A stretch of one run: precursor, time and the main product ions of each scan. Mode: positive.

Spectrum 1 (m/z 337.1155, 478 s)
80.949 / 714; 81.065 / 893;
89.057 / 1000; 166.795 / 964;
205.096 / 893; 211.030 / 822;
231.006 / 607; 234.078 / 714;
242.821 / 822; 290.062 / 750;
295.098 / 679; 295.154 / 643;
296.157 / 822; 320.307 / 679

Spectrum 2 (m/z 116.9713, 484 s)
74.940 / 661; 92.931 / 266;
92.947 / 312; 102.944 / 275;
116.975 / 1000

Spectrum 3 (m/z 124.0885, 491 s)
83.059 / 21; 101.947 / 21;
113.965 / 14; 115.962 / 20;
124.087 / 1000

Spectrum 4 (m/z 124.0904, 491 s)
84.054 / 27; 116.970 / 31;
124.087 / 1000

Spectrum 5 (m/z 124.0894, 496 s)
83.059 / 69; 84.056 / 23;
101.946 / 18; 108.059 / 32;
124.088 / 1000

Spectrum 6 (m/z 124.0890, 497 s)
116.967 / 33; 121.967 / 19;
124.087 / 1000

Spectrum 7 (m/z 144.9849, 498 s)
116.969 / 51; 118.967 / 47;
121.967 / 1000; 123.965 / 173;
127.981 / 47; 131.964 / 141

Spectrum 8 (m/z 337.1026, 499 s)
83.070 / 45; 83.086 / 65;
97.102 / 33; 125.134 / 52;
158.961 / 54; 184.891 / 33;
197.078 / 46; 198.862 / 43;
200.953 / 35; 212.237 / 46;
217.038 / 43; 250.042 / 35;
291.199 / 54; 297.026 / 45;
303.310 / 32; 308.901 / 43;
321.319 / 32; 335.167 / 35;
335.239 / 46; 337.108 / 1000

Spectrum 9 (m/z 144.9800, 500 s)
104.049 / 73; 121.925 / 42;
121.967 / 1000; 122.976 / 77;
131.961 / 137; 144.982 / 214

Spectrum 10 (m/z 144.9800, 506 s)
86.061 / 70; 104.040 / 50;
121.934 / 47; 121.967 / 1000;
122.972 / 50; 131.962 / 231;
144.983 / 400

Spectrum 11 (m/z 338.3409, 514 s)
80.948 / 133; 88.075 / 180;
137.066 / 172; 228.893 / 164;
242.855 / 148; 280.270 / 250;
297.054 / 141; 297.328 / 172;
338.345 / 1000

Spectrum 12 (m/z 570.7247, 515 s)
81.019 / 115; 87.036 / 81;
90.979 / 75; 109.101 / 90;
140.069 / 75; 150.973 / 72;
152.007 / 75; 186.131 / 125;
200.919 / 75; 207.007 / 87;
215.146 / 171; 239.180 / 81;
254.994 / 90; 258.228 / 118;
259.132 / 87; 282.283 / 97;
284.813 / 196; 300.288 / 361;
301.287 / 122; 302.710 / 143;
325.808 / 81; 342.798 / 122;
369.146 / 84; 506.812 / 93;
533.937 / 78; 568.490 / 90;
568.566 / 829; 570.724 / 1000

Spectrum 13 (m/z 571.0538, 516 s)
99.082 / 64; 158.965 / 53;
190.902 / 62; 200.965 / 59;
216.145 / 71; 267.169 / 105;
272.979 / 62; 282.281 / 126;
300.299 / 180; 301.295 / 78;
302.828 / 57; 307.106 / 53;
310.312 / 53; 364.870 / 59;
401.746 / 55; 402.867 / 57;
404.912 / 71; 432.881 / 57;
437.187 / 66; 462.846 / 68;
482.758 / 64; 487.314 / 87;
556.949 / 59; 566.873 / 55;
567.640 / 78; 568.561 / 358;
568.661 / 53; 571.051 / 1000

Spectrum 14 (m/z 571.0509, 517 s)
80.952 / 51; 87.047 / 66;
99.082 / 48; 175.132 / 99;
184.887 / 75; 186.132 / 92;
199.100 / 46; 213.784 / 44;
229.280 / 53; 231.919 / 48;
237.080 / 55; 265.281 / 46;
270.898 / 58; 283.162 / 44;
287.067 / 63; 336.926 / 68;
347.187 / 55; 407.693 / 46;
416.734 / 56; 545.372 / 51;
554.245 / 77; 556.370 / 72;
568.365 / 58; 568.470 / 55;
568.567 / 291; 569.247 / 61;
569.410 / 61; 571.057 / 1000

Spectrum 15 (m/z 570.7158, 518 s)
80.946 / 55; 117.090 / 129;
131.072 / 50; 162.910 / 46;
175.094 / 46; 184.893 / 127;
190.899 / 55; 200.946 / 55;
226.956 / 42; 246.067 / 54;
262.194 / 59; 264.279 / 46;
267.286 / 46; 268.302 / 44;
282.284 / 244; 284.808 / 68;
295.199 / 42; 300.291 / 149;
311.149 / 65; 329.167 / 63;
331.921 / 124; 343.801 / 79;
346.798 / 96; 400.989 / 42;
545.360 / 50; 549.447 / 42;
568.567 / 526; 570.722 / 1000

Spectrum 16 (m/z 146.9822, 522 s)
100.115 / 60; 104.044 / 46;
121.962 / 52; 122.971 / 48;
123.965 / 1000; 130.049 / 56;
133.962 / 249; 146.980 / 237

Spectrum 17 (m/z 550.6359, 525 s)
81.028 / 22; 115.041 / 27;
183.032 / 27; 184.891 / 79;
190.906 / 25; 208.890 / 28;
216.921 / 30; 242.846 / 27;
256.970 / 23; 282.282 / 22;
284.812 / 37; 298.297 / 22;
298.345 / 67; 322.080 / 30;
327.199 / 31; 342.766 / 32;
342.844 / 25; 343.777 / 23;
372.165 / 21; 377.796 / 27;
384.737 / 41; 402.774 / 27;
440.157 / 40; 505.758 / 21;
508.041 / 31; 533.457 / 23;
548.267 / 25; 550.629 / 1000

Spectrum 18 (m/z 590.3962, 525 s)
90.977 / 81; 117.096 / 64;
157.110 / 56; 184.889 / 160;
225.912 / 56; 226.953 / 64;
252.882 / 107; 254.104 / 81;
273.196 / 84; 284.813 / 61;
299.131 / 61; 308.346 / 109;
341.773 / 61; 343.158 / 61;
344.780 / 69; 354.791 / 81;
402.844 / 66; 418.312 / 86;
421.809 / 81; 424.255 / 59;
497.781 / 94; 508.543 / 117;
561.453 / 81; 587.550 / 1000;
588.366 / 115; 588.548 / 448;
588.862 / 71; 590.403 / 578

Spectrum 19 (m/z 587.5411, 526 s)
80.948 / 127; 117.093 / 119;
183.093 / 74; 184.891 / 55;
190.908 / 49; 191.060 / 62;
233.165 / 72; 243.855 / 66;
248.862 / 55; 255.163 / 90;
264.265 / 47; 267.179 / 62;
282.818 / 51; 298.312 / 47;
299.135 / 181; 300.142 / 84;
301.158 / 55; 343.166 / 51;
349.262 / 70; 352.795 / 86;
464.373 / 53; 470.715 / 62;
484.804 / 49; 545.724 / 70;
576.065 / 49; 580.171 / 76;
585.468 / 109; 587.549 / 1000

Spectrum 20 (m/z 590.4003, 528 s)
81.031 / 60; 82.944 / 43;
158.967 / 42; 169.093 / 37;
175.140 / 49; 186.125 / 70;
188.910 / 64; 216.928 / 38;
247.825 / 50; 252.873 / 40;
267.170 / 37; 273.704 / 43;
284.818 / 84; 310.296 / 59;
322.711 / 38; 329.204 / 40;
352.798 / 70; 388.845 / 40;
478.771 / 38; 511.984 / 65;
540.526 / 60; 572.501 / 37;
587.548 / 987; 588.266 / 43;
588.388 / 103; 588.493 / 50;
588.553 / 646; 590.400 / 1000

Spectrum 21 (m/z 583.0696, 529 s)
80.948 / 413; 81.031 / 511;
90.977 / 250; 117.094 / 1000;
135.118 / 304; 159.135 / 293;
175.108 / 283; 176.998 / 272;
185.115 / 272; 190.902 / 261;
191.885 / 272; 204.131 / 261;
213.147 / 261; 215.136 / 380;
226.959 / 478; 229.152 / 326;
248.857 / 478; 280.260 / 380;
282.279 / 750; 299.129 / 446;
299.292 / 359; 331.947 / 522;
378.828 / 380; 409.285 / 413;
417.772 / 272; 429.297 / 293;
446.287 / 370; 574.393 / 315

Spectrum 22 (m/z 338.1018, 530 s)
83.084 / 853; 102.091 / 559;
172.117 / 559; 300.108 / 1000;
303.305 / 882; 321.137 / 706

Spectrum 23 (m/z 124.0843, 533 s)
83.062 / 11; 84.082 / 18;
115.968 / 12; 124.087 / 1000

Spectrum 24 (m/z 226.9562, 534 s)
90.960 / 211; 90.976 / 1000;
91.004 / 92; 91.978 / 59;
115.963 / 53; 117.979 / 106;
139.985 / 59; 158.966 / 393;
161.967 / 66; 179.983 / 83;
186.096 / 66; 211.127 / 142

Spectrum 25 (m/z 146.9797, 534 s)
104.047 / 24; 119.983 / 41;
121.965 / 99; 123.917 / 50;
123.965 / 1000; 124.965 / 20;
133.960 / 124; 146.980 / 255

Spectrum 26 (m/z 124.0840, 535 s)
83.048 / 8; 83.064 / 15;
84.043 / 9; 107.046 / 16;
116.974 / 26; 124.087 / 1000

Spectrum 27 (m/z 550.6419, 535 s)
117.085 / 148; 127.152 / 201;
211.093 / 141; 212.990 / 275;
216.086 / 188; 216.926 / 161;
262.261 / 161; 284.817 / 154;
296.336 / 181; 298.346 / 1000;
299.349 / 490; 332.912 / 148;
342.771 / 161; 383.936 / 148;
384.745 / 201; 402.747 / 148;
407.761 / 148; 432.890 / 168;
436.497 / 175; 463.222 / 161;
464.861 / 201; 465.248 / 154;
466.690 / 269; 484.682 / 181;
534.475 / 248; 547.379 / 208;
548.361 / 235; 548.413 / 168

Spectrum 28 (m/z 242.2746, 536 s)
119.083 / 828; 175.957 / 486;
184.890 / 1000

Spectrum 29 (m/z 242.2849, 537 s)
158.955 / 99; 184.891 / 201;
186.224 / 77; 210.885 / 52;
239.750 / 59; 242.287 / 1000

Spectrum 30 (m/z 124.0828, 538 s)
83.060 / 1000

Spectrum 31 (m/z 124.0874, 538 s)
83.059 / 37; 84.061 / 11;
102.908 / 7; 115.963 / 12;
116.972 / 9; 124.087 / 1000

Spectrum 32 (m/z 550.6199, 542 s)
80.950 / 242; 82.939 / 221;
158.964 / 747; 184.890 / 274;
214.995 / 253; 250.016 / 232;
263.955 / 284; 280.824 / 200;
282.769 / 274; 284.810 / 211;
286.818 / 326; 298.356 / 1000;
303.831 / 232; 310.832 / 211;
340.968 / 368; 345.241 / 221;
355.251 / 253; 369.802 / 263;
383.006 / 263; 383.253 / 305;
384.708 / 305; 386.253 / 211;
505.103 / 316; 507.495 / 232;
513.303 / 284; 547.370 / 274;
548.388 / 337; 548.871 / 274

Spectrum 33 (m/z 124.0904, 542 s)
83.065 / 7; 107.060 / 18;
115.970 / 11; 116.972 / 8;
121.075 / 9; 122.069 / 14;
124.087 / 1000

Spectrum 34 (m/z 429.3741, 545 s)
83.088 / 88; 90.977 / 937;
93.063 / 79; 95.085 / 91;
139.069 / 70; 153.015 / 88;
158.966 / 151; 163.110 / 85;
165.093 / 394; 166.100 / 136;
177.095 / 73; 179.072 / 67;
187.100 / 73; 189.128 / 70;
201.130 / 82; 215.141 / 76;
226.950 / 633; 227.956 / 142;
228.042 / 70; 238.143 / 73;
316.815 / 85; 359.298 / 139;
414.291 / 176; 427.125 / 70;
427.248 / 158; 427.298 / 358;
427.382 / 85; 429.377 / 1000

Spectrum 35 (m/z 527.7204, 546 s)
90.974 / 86; 158.964 / 68;
169.044 / 59; 184.889 / 71;
188.907 / 59; 190.901 / 1000;
191.905 / 151; 192.914 / 74;
193.083 / 62; 208.910 / 180;
209.909 / 59; 226.876 / 62;
226.952 / 219; 232.095 / 92;
234.019 / 101; 271.322 / 59;
284.813 / 59; 288.929 / 59;
324.805 / 98; 356.821 / 68;
358.824 / 112; 358.964 / 68;
386.982 / 74; 393.196 / 62;
484.025 / 65; 525.033 / 65;
525.346 / 89; 525.846 / 89

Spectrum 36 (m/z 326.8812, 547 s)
90.977 / 1000; 158.967 / 417;
184.889 / 119; 187.002 / 83;
190.905 / 62; 190.970 / 62;
191.909 / 65; 192.843 / 47;
195.067 / 60; 205.892 / 83;
208.915 / 47; 212.851 / 60;
215.899 / 86; 242.867 / 54;
243.870 / 57; 244.887 / 70;
245.879 / 67; 250.255 / 49;
251.074 / 60; 251.907 / 49;
253.908 / 49; 261.894 / 189;
262.894 / 60; 263.883 / 60;
279.907 / 153; 324.988 / 54;
325.160 / 57; 325.214 / 65

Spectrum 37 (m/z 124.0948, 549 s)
83.058 / 870; 84.043 / 703;
84.083 / 407; 116.973 / 1000

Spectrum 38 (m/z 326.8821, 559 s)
87.974 / 40; 90.977 / 1000;
107.973 / 57; 108.984 / 26;
123.083 / 29; 126.973 / 25;
146.880 / 38; 158.965 / 594;
159.970 / 35; 160.969 / 29;
188.895 / 45; 190.905 / 92;
191.906 / 51; 197.079 / 29;
208.861 / 41; 208.906 / 29;
220.842 / 28; 233.883 / 32;
251.916 / 41; 258.948 / 28;
261.851 / 43; 261.898 / 128;
279.904 / 100; 283.153 / 44;
284.811 / 28; 284.905 / 53;
306.994 / 32; 325.162 / 29

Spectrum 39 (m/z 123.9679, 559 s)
79.054 / 198; 79.087 / 419;
82.063 / 244; 82.974 / 209;
83.060 / 1000; 123.964 / 953

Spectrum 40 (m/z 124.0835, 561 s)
83.060 / 32; 84.056 / 11;
119.934 / 14; 124.087 / 1000

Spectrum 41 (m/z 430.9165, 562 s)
85.026 / 68; 90.978 / 249;
91.944 / 55; 133.985 / 74;
147.017 / 55; 158.967 / 340;
165.096 / 42; 184.893 / 51;
185.887 / 93; 194.911 / 53;
226.923 / 63; 226.953 / 1000;
242.110 / 61; 258.816 / 42;
270.318 / 40; 277.182 / 55;
294.935 / 57; 300.134 / 42;
306.011 / 51; 343.950 / 40;
365.016 / 74; 372.188 / 40;
377.197 / 55; 428.299 / 108;
428.903 / 42; 429.291 / 118;
429.321 / 139; 429.375 / 51

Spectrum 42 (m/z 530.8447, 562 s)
80.945 / 70; 90.960 / 59;
90.982 / 73; 123.055 / 59;
124.062 / 62; 132.984 / 59;
135.004 / 62; 142.939 / 65;
151.019 / 65; 158.967 / 270;
162.908 / 76; 184.893 / 197;
185.887 / 67; 190.016 / 73;
190.874 / 73; 190.904 / 79;
192.907 / 90; 200.959 / 96;
223.873 / 70; 226.953 / 1000;
227.960 / 157; 230.952 / 62;
302.825 / 96; 342.795 / 90;
346.798 / 70; 362.898 / 70;
362.935 / 93; 515.228 / 62

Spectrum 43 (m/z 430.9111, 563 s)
80.948 / 84; 90.975 / 287;
99.118 / 87; 132.991 / 84;
148.077 / 80; 158.963 / 222;
165.090 / 48; 184.892 / 53;
191.900 / 46; 216.042 / 53;
222.980 / 55; 226.952 / 1000;
227.946 / 51; 241.002 / 46;
259.885 / 53; 265.176 / 55;
281.103 / 55; 286.999 / 48;
295.143 / 65; 311.317 / 70;
320.875 / 63; 365.137 / 48;
373.018 / 58; 385.209 / 53;
428.326 / 84; 428.974 / 133;
429.279 / 87; 429.323 / 316

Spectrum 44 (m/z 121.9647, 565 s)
118.518 / 96; 121.966 / 1000

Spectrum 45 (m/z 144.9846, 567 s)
103.957 / 57; 121.942 / 37;
121.966 / 1000; 122.967 / 37;
123.963 / 67; 131.962 / 102;
144.982 / 301

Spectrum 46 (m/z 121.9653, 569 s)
82.065 / 58; 121.968 / 1000

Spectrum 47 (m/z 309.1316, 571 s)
80.946 / 92; 82.948 / 191;
83.051 / 79; 151.150 / 102;
170.858 / 79; 175.044 / 138;
184.889 / 69; 236.119 / 66;
307.194 / 141; 307.226 / 59;
309.132 / 1000

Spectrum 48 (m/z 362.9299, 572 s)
80.947 / 52; 90.976 / 767;
136.998 / 49; 158.966 / 210;
186.889 / 54; 211.086 / 62;
219.123 / 57; 226.954 / 1000;
227.952 / 73; 228.958 / 44;
235.135 / 44; 252.874 / 52;
258.188 / 83; 258.889 / 67;
268.849 / 41; 295.013 / 67;
295.072 / 65; 322.965 / 60;
361.170 / 88

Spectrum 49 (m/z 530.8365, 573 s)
90.977 / 152; 117.029 / 49;
129.988 / 32; 148.009 / 42;
158.826 / 32; 158.965 / 414;
184.889 / 78; 185.898 / 57;
208.916 / 41; 212.983 / 37;
216.923 / 84; 226.916 / 34;
226.952 / 1000; 227.954 / 105;
230.957 / 46; 266.981 / 35;
269.829 / 37; 283.025 / 37;
294.949 / 54; 324.993 / 37;
334.804 / 44; 362.923 / 68;
386.005 / 34; 389.304 / 46;
391.858 / 34; 462.977 / 44;
504.978 / 34; 529.035 / 56

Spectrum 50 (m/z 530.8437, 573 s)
80.950 / 43; 90.977 / 180;
104.010 / 43; 107.968 / 43;
109.102 / 37; 158.938 / 42;
158.963 / 288; 162.995 / 38;
190.975 / 46; 191.017 / 45;
192.900 / 40; 203.903 / 34;
226.954 / 1000; 256.966 / 32;
267.031 / 40; 282.312 / 32;
294.943 / 58; 298.974 / 35;
299.151 / 45; 303.050 / 46;
326.885 / 38; 362.931 / 45;
364.810 / 35; 364.851 / 43;
368.890 / 43; 368.978 / 40;
388.121 / 35; 465.241 / 46

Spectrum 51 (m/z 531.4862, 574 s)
90.979 / 200; 158.966 / 165;
200.866 / 28; 200.957 / 32;
226.954 / 448; 227.956 / 23;
228.953 / 23; 259.131 / 19;
262.864 / 31; 298.828 / 21;
310.844 / 21; 326.950 / 27;
350.805 / 20; 362.923 / 82;
369.908 / 30; 372.167 / 26;
391.024 / 25; 401.395 / 23;
406.879 / 21; 446.402 / 20;
462.984 / 32; 471.184 / 21;
484.404 / 27; 494.983 / 25;
528.469 / 24; 529.372 / 21;
529.967 / 22; 531.483 / 1000

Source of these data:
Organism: Homo sapiens
Mass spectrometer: impact
Method: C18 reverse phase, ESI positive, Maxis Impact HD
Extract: ethanol-water (9:1)
Time: day 2
Material: feces
Clinical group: healthy
Dataset: Malawi Legume Study
Accession: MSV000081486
